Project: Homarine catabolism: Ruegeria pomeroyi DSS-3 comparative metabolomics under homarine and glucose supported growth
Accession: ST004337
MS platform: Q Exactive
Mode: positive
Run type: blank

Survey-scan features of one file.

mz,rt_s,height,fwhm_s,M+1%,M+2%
127.073,438,1.8e5,24,-,-
85.133,439,3.8e7,17,3,-
66.116,439,2.0e6,16,3,-
169.257,439,1.1e6,10,6,-
68.130,440,9.2e5,16,3,-
95.024,443,1.7e5,242,-,-
118.086,445,3.5e6,139,-,-
116.052,445,4.2e5,14,-,-
117.049,446,1.7e7,14,2,1
233.089,446,1.3e6,11,7,4
139.030,447,5.3e5,17,-,-
87.094,448,3.1e5,6,-,-
136.051,449,8.6e5,16,-,-
153.077,450,3.9e6,15,6,4
107.072,450,2.1e5,9,-,-
123.100,450,1.8e5,55,-,-
62.061,453,2.9e5,45,-,-
133.099,454,1.4e6,15,7,-
106.087,454,1.9e5,154,-,-
171.113,455,1.6e6,206,-,-
144.982,455,9.0e5,248,-,-
87.094,455,6.0e5,9,-,-
181.011,458,6.4e7,17,3,-
190.107,458,1.0e6,101,-,-
118.065,458,4.0e5,114,-,-
114.092,458,2.4e5,189,-,-
101.071,459,6.7e6,4,-,-
98.072,459,6.2e6,4,-,-
73.077,459,5.9e6,4,-,-
97.077,459,2.9e6,4,-,-
85.133,459,2.8e6,4,-,-
112.087,459,2.5e6,4,-,-
140.082,459,1.8e6,7,-,-
141.074,459,1.7e6,4,-,-
110.072,459,1.6e6,6,-,-
102.067,459,1.1e6,5,-,-
180.008,459,1.1e6,17,-,-
126.066,459,8.1e5,5,-,-
151.098,459,8.0e5,6,-,-
117.066,459,7.3e5,9,-,-
